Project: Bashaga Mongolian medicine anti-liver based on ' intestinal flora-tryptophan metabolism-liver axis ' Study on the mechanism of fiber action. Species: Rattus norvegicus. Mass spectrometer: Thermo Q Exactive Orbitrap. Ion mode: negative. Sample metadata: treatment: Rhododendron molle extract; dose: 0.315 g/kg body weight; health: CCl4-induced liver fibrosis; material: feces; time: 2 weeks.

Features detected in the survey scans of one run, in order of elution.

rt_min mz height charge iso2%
4.78 279.614 1.3e5 - -
4.78 354.009 1.3e5 - -
4.78 235.926 9.5e4 - -
4.78 490.354 7.1e4 - -
4.78 421.223 6.7e4 - -
4.78 342.200 6.0e4 - -
4.78 451.306 5.8e4 - -
4.82 299.186 5.0e5 - -
4.82 526.320 3.1e5 - -
4.82 443.174 1.6e5 - -
4.82 399.238 1.4e5 - -
4.82 552.318 1.1e5 - -
4.82 549.252 6.1e4 - -
4.85 520.364 3.9e5 1 -
4.85 221.081 3.6e5 - -
4.85 379.212 3.0e5 - -
4.85 287.092 2.6e5 - -
4.85 333.207 2.2e5 - -
4.85 177.091 1.4e5 - -
4.85 559.348 1.0e5 - -
4.85 216.012 9.5e4 - -
4.85 435.239 9.0e4 - -
4.85 407.209 7.7e4 - -
4.85 315.218 5.9e4 - -
4.85 589.341 5.4e4 - -
4.89 455.292 6.0e5 - -
4.89 369.137 3.1e5 - -
4.89 551.303 3.0e5 - -
4.89 539.228 2.5e5 - -
4.89 361.202 2.4e5 - -
4.89 307.119 2.0e5 - -
4.89 476.271 1.9e5 - -
4.89 535.363 1.4e5 - -
4.89 257.819 9.7e4 - -
4.89 497.221 8.9e4 - -
4.89 193.815 8.8e4 - -
4.89 513.252 6.8e4 - -
4.89 395.207 6.2e4 - -
4.89 254.147 5.6e4 - -
4.92 349.169 2.2e5 - -
4.92 725.460 1.3e5 - -
4.92 582.282 1.3e5 - -
4.92 339.217 7.5e4 - -
4.92 551.194 5.3e4 - -
4.96 293.139 3.9e5 - -
4.96 302.067 3.0e5 - -
4.96 407.150 2.7e5 - -
4.96 443.256 2.3e5 - -
4.96 337.202 2.3e5 - -
4.96 349.238 2.0e5 - -
4.96 611.344 2.0e5 1 -
4.96 470.275 1.6e5 - -
4.96 507.204 1.2e5 - -
4.96 727.238 1.1e5 - -
4.96 279.160 1.0e5 - -
4.96 431.280 6.2e4 - -
4.96 441.285 6.0e4 - -
4.96 449.218 5.5e4 - -
4.96 468.260 5.0e4 - -
5.00 633.364 5.4e5 1 -
5.00 253.144 3.2e5 - -
5.00 469.226 1.5e5 - -
5.00 433.295 1.4e5 - -
5.00 279.796 1.3e5 - -
5.00 381.264 1.1e5 - -
5.00 553.374 1.1e5 - -
5.00 215.880 9.0e4 - -
5.00 440.211 8.1e4 - -
5.00 429.194 7.8e4 - -
5.00 226.823 6.9e4 - -
5.00 309.171 6.6e4 - -
5.00 188.860 6.4e4 - -
5.00 178.833 6.4e4 - -
5.00 219.845 6.3e4 - -
5.03 323.153 3.6e5 - -
5.03 285.207 2.3e5 - -
5.03 331.155 1.8e5 - -
5.03 240.902 1.3e5 - -
5.03 303.109 1.2e5 - -
5.03 257.176 1.1e5 - -
5.03 299.132 1.0e5 - -
5.03 255.822 9.0e4 - -
5.03 213.882 6.9e4 - -
5.03 499.272 4.6e4 - -
5.03 247.892 4.6e4 - -
5.07 471.276 2.9e5 - -
5.07 209.948 1.5e5 - -
5.07 498.249 1.4e5 - -
5.07 506.356 4.8e4 - -
5.07 353.197 4.4e4 - -
5.07 494.356 4.3e4 - -
5.07 111.019 3.9e4 - -
5.11 385.238 5.8e5 1 -
5.11 485.327 2.4e5 1 -
5.11 431.243 2.2e5 - -
5.11 307.118 2.0e5 - -
5.11 225.055 1.4e5 - -
5.11 432.249 1.0e5 - -
5.14 499.306 6.1e5 1 -
5.14 449.185 5.9e5 1 -
5.14 313.238 3.4e5 1 -
5.14 579.263 3.3e5 - -
5.14 385.205 2.8e5 1 -
5.14 565.283 2.2e5 - -
5.14 327.181 1.8e5 - -
5.14 537.379 1.3e5 - -
5.14 529.320 1.2e5 - -
5.14 570.317 7.0e4 - -
5.18 471.242 5.7e5 1 -
5.18 553.320 4.5e5 1 -
5.18 222.829 2.2e5 - -
5.18 201.801 2.0e5 - -
5.18 224.826 1.9e5 - -
5.18 221.118 1.8e5 - -
5.18 376.215 1.7e5 - -
5.18 435.206 1.5e5 - -
5.18 225.926 1.4e5 - -
5.18 241.144 1.3e5 - -
5.18 484.256 1.1e5 - -
5.18 357.265 9.8e4 - -
5.18 395.153 9.6e4 - -
5.18 176.836 8.3e4 - -
5.18 146.922 5.4e4 - -
5.18 565.338 5.2e4 - -
5.18 176.034 4.0e4 - -
5.22 433.259 6.0e5 1 -
5.22 124.890 6.0e5 - -
5.22 591.318 4.2e5 1 -
5.22 245.894 3.4e5 - -
5.22 539.304 3.3e5 1 -
5.22 457.282 2.6e5 - -
5.22 212.884 2.2e5 - -
5.22 554.348 2.1e5 - -
5.22 239.903 2.0e5 - -
5.22 166.891 1.0e5 - -
5.22 120.897 1.0e5 - -
5.22 306.815 7.6e4 - -
5.22 303.217 5.7e4 - -
5.25 186.897 5.4e5 - -
5.25 170.883 5.2e5 - -
5.25 533.312 4.3e5 1 -
5.25 435.275 3.7e5 1 -
5.25 267.127 3.2e5 - -
5.25 213.916 3.0e5 - -
5.25 149.912 2.5e5 - -
5.25 483.205 2.2e5 - -
5.25 103.919 2.0e5 - -
5.25 188.894 1.7e5 - -
5.25 321.207 1.5e5 - -
5.25 193.910 1.0e5 - -
5.25 177.091 7.6e4 - -
5.25 559.258 7.0e4 - -
5.25 551.194 6.9e4 - -
5.25 309.207 6.6e4 - -
5.29 357.174 3.7e5 - -
5.29 656.329 3.0e5 - -
5.29 383.222 2.9e5 - -
5.29 520.326 2.8e5 1 -
5.29 535.237 1.9e5 - -
5.29 555.332 1.4e5 - -
5.29 303.163 1.3e5 - -
5.29 159.878 1.3e5 - -
5.29 450.294 1.2e5 - -
5.29 180.918 1.1e5 - -
5.29 651.410 7.3e4 - -
5.29 331.239 4.9e4 - -
5.32 207.102 6.2e5 - -
5.32 317.066 3.7e5 - -
5.32 255.160 3.6e5 1 -
5.32 498.289 3.0e5 - -
5.32 359.244 2.8e5 - -
5.32 251.092 2.2e5 - -
5.32 243.160 1.9e5 - -
5.32 179.107 1.8e5 - -
5.32 572.320 1.5e5 - -
5.32 285.126 1.3e5 - -
5.32 521.258 1.3e5 - -
5.32 526.303 1.1e5 - -
5.32 161.875 8.3e4 - -
5.32 181.071 7.5e4 - -
5.32 325.165 6.1e4 - -
5.36 650.380 2.2e5 - -
5.36 373.169 1.3e5 - -
5.36 385.259 8.7e4 - -
5.40 457.296 5.1e5 1 -
5.40 174.955 4.8e5 - -
5.40 490.353 3.6e5 1 -
5.40 402.312 8.9e4 - -
5.43 399.184 5.2e5 1 -
5.43 349.202 4.1e5 - -
5.43 544.177 2.6e5 - -
5.43 377.233 2.4e5 - -
5.43 468.260 2.2e5 1 -
5.43 259.191 1.7e5 - -
5.43 207.918 1.6e5 - -
5.43 383.208 1.3e5 - -
5.43 553.246 1.3e5 - -
5.43 571.195 1.3e5 - -
5.43 550.301 1.2e5 - -
5.43 361.205 1.0e5 - -
5.43 511.309 9.1e4 - -
5.43 520.291 8.5e4 - -
5.43 483.295 7.7e4 - -
5.43 123.901 7.5e4 - -
5.43 549.253 7.1e4 - -
5.43 573.196 6.4e4 - -
5.43 415.248 6.2e4 - -
5.43 555.390 5.6e4 - -
5.43 354.237 4.6e4 - -
5.47 351.184 4.6e5 - -
5.47 317.143 3.5e5 - -
5.47 438.239 3.3e5 - -
5.47 423.205 2.0e5 - -
5.47 191.945 1.9e5 - -
5.47 552.127 1.7e5 1 -
5.47 477.358 1.7e5 - -
5.47 517.157 1.6e5 - -
5.47 197.889 1.4e5 - -
5.47 433.296 1.4e5 - -
5.47 433.223 1.3e5 - -
5.47 446.299 1.2e5 - -
5.47 153.899 1.2e5 - -
5.47 409.205 1.2e5 - -
5.47 581.201 1.1e5 - -
5.47 528.317 1.1e5 - -
5.47 492.258 1.0e5 - -
5.47 401.233 9.3e4 - -
5.47 126.880 9.1e4 - -
5.47 573.347 9.0e4 - -
5.47 166.022 8.9e4 - -
5.47 548.285 8.9e4 - -
5.47 570.364 8.8e4 - -
5.47 490.242 8.3e4 - -
5.47 549.343 8.3e4 - -
5.47 405.194 8.2e4 - -
5.47 556.206 8.2e4 - -
5.47 622.192 7.7e4 - -
5.47 552.203 7.7e4 - -
5.47 586.359 7.2e4 - -
5.47 356.047 7.2e4 - -
5.47 481.226 6.4e4 - -
5.47 556.121 4.1e4 - -
5.50 659.318 4.4e5 - -
5.50 499.286 2.7e5 - -
5.50 582.213 7.5e4 - -
5.50 237.186 7.2e4 - -
5.50 462.331 6.5e4 - -
5.50 568.348 5.5e4 - -
5.54 577.364 3.7e5 - -
5.54 483.332 1.7e5 - -
5.54 480.272 1.4e5 - -
5.54 365.233 1.2e5 - -
5.54 399.275 5.9e4 - -
5.58 545.278 6.3e5 1 -
5.58 553.284 5.4e5 - -
5.58 523.273 4.5e5 - -
5.58 469.296 3.9e5 - -
5.58 535.363 2.5e5 - -
5.58 419.244 2.5e5 - -
5.58 555.299 2.4e5 - -
5.58 495.369 2.2e5 - -
5.58 539.269 2.1e5 - -
5.58 409.172 2.0e5 - -
5.58 655.442 1.9e5 - -
5.58 363.194 1.9e5 - -
5.58 439.270 1.8e5 - -
5.58 391.213 1.8e5 - -
5.58 797.556 1.7e5 - -
5.58 882.502 1.7e5 - -
5.58 423.275 1.6e5 - -
5.58 392.229 1.5e5 - -
5.58 477.285 1.4e5 - -
5.58 571.330 1.4e5 - -
5.58 511.363 1.0e5 - -
5.58 653.426 8.0e4 - -
5.58 521.294 5.8e4 - -
5.61 495.332 6.4e5 1 -
5.61 462.294 6.1e5 - -
5.61 160.024 5.2e5 - -
5.61 719.413 4.7e5 - -
5.61 513.288 4.7e5 1 -
5.61 445.295 4.7e5 - -
5.61 421.190 4.6e5 - -
5.61 493.353 4.4e5 1 -
5.61 519.332 4.2e5 1 -
5.61 517.316 4.2e5 - -
5.61 491.338 4.1e5 - -
5.61 457.281 4.1e5 - -
5.61 410.231 3.9e5 - -
5.61 521.258 3.9e5 - -
5.61 525.288 3.9e5 - -
5.61 479.338 3.6e5 - -
5.61 867.528 3.5e5 - -
5.61 397.168 3.3e5 - -
5.61 578.218 3.1e5 - -
5.61 521.312 3.1e5 - -
5.61 511.327 3.1e5 - -
5.61 557.313 3.0e5 - -
5.61 475.247 3.0e5 - -
5.61 951.487 2.9e5 1 -
5.61 841.618 2.8e5 1 -
5.61 555.353 2.6e5 - -
5.61 527.303 2.5e5 - -
5.61 112.984 2.5e5 - -
5.61 103.332 2.5e5 - -
5.61 579.222 2.3e5 - -
5.61 483.273 2.2e5 - -
5.61 657.457 2.1e5 - -
5.61 541.282 2.1e5 - -
5.61 103.334 2.1e5 - -
5.61 231.931 2.0e5 - -
5.61 465.285 1.9e5 - -
5.61 873.545 1.8e5 - -
5.61 187.941 1.8e5 - -
5.61 543.299 1.3e5 - -
5.61 455.280 1.2e5 - -
5.61 383.243 1.1e5 - -
5.64 549.103 6.2e5 - -
5.64 135.970 5.7e5 - -
5.64 121.028 5.0e5 - -
5.64 521.242 4.9e5 - -
5.64 427.261 4.4e5 - -
5.64 375.184 4.3e5 - -
5.64 498.318 4.2e5 - -
5.64 401.200 3.4e5 - -
5.64 552.301 3.3e5 - -
5.64 317.175 3.2e5 - -
5.64 551.304 3.2e5 - -
5.64 391.251 2.9e5 - -
5.64 535.220 2.9e5 - -
5.64 417.195 2.4e5 - -
5.64 523.363 2.2e5 - -
5.64 948.465 2.2e5 - -
5.64 557.369 2.0e5 - -
5.64 605.203 1.9e5 - -
5.64 467.300 1.9e5 - -
5.64 505.264 1.8e5 - -
5.64 473.166 1.6e5 - -
5.64 515.267 9.1e4 - -
5.64 537.308 8.5e4 - -
5.64 493.262 7.8e4 - -
5.64 378.232 7.6e4 - -
5.64 599.288 6.0e4 - -
5.64 326.205 5.8e4 - -
5.64 337.169 5.1e4 - -
5.68 554.204 6.2e5 1 -
5.68 449.291 5.3e5 - -
5.68 476.262 5.3e5 1 -
5.68 132.867 5.1e5 - -
5.68 535.272 4.9e5 - -
5.68 313.238 4.4e5 1 -
5.68 527.186 4.4e5 - -
5.68 580.197 4.0e5 - -
5.68 505.353 3.9e5 1 -
5.68 470.275 3.4e5 - -
5.68 865.618 3.2e5 1 -
5.68 403.284 3.1e5 - -
5.68 462.320 2.9e5 - -
5.68 529.284 2.9e5 - -
5.68 585.309 2.3e5 - -
5.68 544.250 1.6e5 - -
5.68 449.243 1.5e5 - -
5.68 149.993 1.3e5 - -
5.68 541.211 1.2e5 - -
5.68 543.262 1.1e5 - -
5.68 507.369 1.1e5 - -
5.68 510.352 1.1e5 - -
5.68 397.259 1.0e5 - -
5.72 659.318 4.4e5 - -
5.72 556.288 3.4e5 - -
5.72 534.307 2.1e5 - -
5.72 572.343 1.6e5 - -
5.72 524.330 8.8e4 - -
5.75 593.129 5.2e5 1 -
5.75 702.308 2.2e5 - -
5.75 585.400 1.7e5 - -
5.75 355.249 1.2e5 - -
5.75 451.306 8.2e4 - -
5.75 507.296 7.7e4 - -
5.75 285.207 7.0e4 - -
5.79 622.265 4.6e5 1 -
5.79 553.320 4.3e5 1 -
5.79 591.318 3.9e5 1 -
5.79 649.268 2.8e5 - -
5.79 695.273 2.7e5 - -
5.79 712.264 2.4e5 - -
5.79 731.493 2.0e5 - -
5.79 443.280 1.7e5 - -
5.79 571.196 1.6e5 - -
5.79 459.179 1.5e5 - -
5.79 863.602 1.4e5 - -
5.79 633.400 1.4e5 - -
5.79 570.364 9.0e4 - -
5.79 177.091 7.9e4 - -
5.79 119.345 6.4e4 - -
5.82 549.252 5.5e5 1 -
5.82 403.248 5.2e5 1 -
5.82 491.210 4.7e5 - -
5.82 407.211 2.2e5 - -
5.82 554.124 1.6e5 - -
